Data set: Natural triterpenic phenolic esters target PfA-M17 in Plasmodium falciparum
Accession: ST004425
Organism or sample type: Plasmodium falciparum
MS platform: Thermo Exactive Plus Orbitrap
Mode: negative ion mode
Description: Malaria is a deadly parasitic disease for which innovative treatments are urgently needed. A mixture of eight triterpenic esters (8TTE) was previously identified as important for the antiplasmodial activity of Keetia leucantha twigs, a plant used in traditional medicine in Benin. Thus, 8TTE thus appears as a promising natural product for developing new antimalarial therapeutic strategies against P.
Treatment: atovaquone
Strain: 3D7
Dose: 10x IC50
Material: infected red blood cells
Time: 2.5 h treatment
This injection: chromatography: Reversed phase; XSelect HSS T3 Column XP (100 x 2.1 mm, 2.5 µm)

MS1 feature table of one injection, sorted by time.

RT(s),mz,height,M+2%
791,233.102,4.7e6,-
791,258.206,3.4e6,-
791,143.071,2.9e6,-
791,261.133,2.0e6,6
791,197.079,1.4e6,-
791,262.129,1.0e6,-
791,290.160,6.6e5,-
792,159.066,3.9e6,-
792,177.076,1.8e6,-
792,276.198,1.1e6,-
792,232.118,1.1e6,-
792,158.118,8.3e5,-
792,263.149,8.1e5,-
792,112.985,7.9e5,-
792,238.084,5.5e5,32
793,218.139,3.2e6,-
793,228.051,6.5e5,-
793,233.102,4.4e6,-
793,141.016,4.0e6,-
793,145.050,1.7e6,-
793,158.082,1.1e6,-
793,187.097,9.6e5,-
793,360.047,6.3e5,-
794,260.149,7.6e5,-
795,149.062,5.8e5,-
796,129.019,3.8e6,-
796,192.095,2.6e6,-
796,265.082,2.2e6,-
797,376.042,6.5e5,-
797,473.133,6.9e5,-
797,364.081,5.4e5,-
798,172.097,1.1e6,-
798,154.087,5.2e5,-
799,382.099,2.9e6,-
799,191.020,2.8e6,-
799,191.087,9.8e5,-
799,316.150,7.5e5,-
800,141.016,4.0e6,-
800,290.213,2.8e6,-
800,244.154,2.4e6,-
800,373.172,1.1e6,-
800,219.086,6.7e5,-
801,332.207,5.8e5,-
802,280.131,8.1e5,-
802,383.191,5.2e5,-
803,161.081,5.0e6,1
803,417.161,1.6e6,-
803,289.217,6.2e5,-
804,190.054,4.0e6,4
804,205.034,1.0e6,-
804,156.102,7.3e5,-
804,218.139,3.1e6,-
804,244.154,2.9e6,-
804,242.212,2.9e6,-
804,192.022,2.7e6,-
804,304.176,1.6e6,-
806,402.010,3.8e6,3
806,443.123,8.9e5,-
806,173.081,3.6e6,-
806,115.003,2.2e6,-
807,143.071,4.2e6,-
807,141.016,3.5e6,-
807,173.008,1.6e6,-
807,129.055,5.5e5,-
808,173.081,3.6e6,-
808,233.102,3.1e6,-
809,231.014,2.3e6,-
810,386.015,7.5e5,-
810,218.139,3.3e6,-
810,141.055,5.9e5,-
811,143.071,4.6e6,-
811,274.165,1.7e6,-
812,429.019,7.8e5,-
813,230.175,2.1e6,-
813,435.118,9.7e5,-
813,288.181,5.8e5,-
814,443.123,1.0e6,-
815,232.154,4.3e6,-
815,399.009,1.6e6,-
815,376.081,1.0e6,-
815,228.160,5.9e5,-
815,131.071,2.8e6,-
815,138.970,5.3e5,-
816,604.068,5.3e6,-
816,368.998,4.8e6,2
816,248.022,1.1e6,-
816,678.982,5.3e5,-
816,274.980,4.6e6,3
816,524.980,1.5e6,-
816,905.041,6.1e5,-
817,202.035,2.0e6,-
817,176.960,1.1e6,-
817,308.977,1.1e6,-
817,377.084,8.6e5,-
817,751.038,8.3e5,-
817,377.011,5.9e5,-
817,461.009,5.2e5,-
817,544.962,9.4e5,-
818,741.009,5.1e6,6
818,174.951,3.0e6,-
818,690.914,1.8e6,7
818,290.967,1.4e6,-
818,210.981,1.2e6,-
818,916.972,1.2e6,-
818,450.980,7.5e5,-
818,780.031,5.8e5,-
818,174.890,5.7e5,-
819,161.081,8.3e5,-
819,546.941,6.6e5,-
819,712.875,9.3e5,-
819,466.930,7.9e5,-
820,200.952,1.9e6,-
820,302.532,1.4e6,-
820,782.035,1.4e6,-
820,174.939,1.3e6,-
820,174.950,1.0e6,-
820,526.903,8.5e5,-
820,809.909,5.5e5,-
820,350.928,1.7e6,-
820,374.877,8.5e5,-
821,350.908,2.2e6,-
821,703.348,1.0e6,-
821,943.385,7.9e5,-
821,966.791,1.5e6,-
821,201.412,1.2e6,-
821,739.391,1.0e6,-
821,651.409,7.6e5,-
821,791.329,6.7e5,-
822,173.009,4.1e6,-
822,614.864,3.6e6,-
822,358.905,1.9e6,-
822,534.868,9.6e5,-
822,855.403,9.3e5,-
822,553.339,8.5e5,-
822,189.076,5.7e5,-
822,357.909,5.5e5,-
822,127.585,2.4e6,-
822,200.952,2.0e6,-
823,898.419,1.9e6,-
823,827.372,1.2e6,-
823,159.066,9.5e5,-
823,174.948,9.3e5,-
823,111.008,6.7e5,-
824,742.066,3.7e6,6
824,168.990,2.9e6,-
824,174.973,1.7e6,-
824,174.940,1.5e6,-
824,986.400,1.2e6,-
824,579.794,8.5e5,-
824,133.014,8.0e5,-
824,898.921,8.0e5,-
824,174.989,7.9e5,-
824,174.627,7.2e5,-
824,465.357,6.6e5,-
824,174.980,5.3e5,-
824,918.029,2.5e6,9
824,174.892,1.5e6,-
824,174.941,1.5e6,-
824,810.438,1.3e6,-
824,915.354,9.0e5,-
824,154.998,7.1e5,-
824,224.023,6.6e5,-
824,641.320,6.4e5,-
824,350.968,5.5e5,-
825,344.954,2.7e6,-
825,174.972,1.8e6,-
825,268.131,1.5e6,34
825,496.941,8.9e5,-
825,174.012,2.9e6,-
825,320.977,1.2e6,-
825,175.019,1.1e6,-
825,259.056,7.3e5,-
825,174.938,7.1e5,-
825,810.939,6.0e5,-
825,174.946,5.7e5,-
826,302.044,5.2e5,-
826,649.996,1.5e6,-
827,247.064,3.9e6,-
827,111.008,2.1e6,-
827,289.067,1.7e6,-
827,154.998,1.4e6,-
827,348.972,1.1e6,-
827,343.006,8.2e5,-
827,174.893,7.6e5,-
827,133.014,7.5e5,-
828,403.831,1.8e6,-
828,440.131,6.3e5,-
828,129.019,6.0e5,-
828,228.051,1.0e6,-
828,248.065,6.7e5,-
829,174.892,7.9e5,-
829,232.154,3.1e6,-
829,663.084,8.6e5,-
829,422.025,7.6e5,-
830,174.960,2.6e6,-
831,159.066,2.2e6,-
831,228.196,2.2e6,-
831,218.139,2.2e6,-
831,578.957,1.6e6,-
831,514.951,1.5e6,-
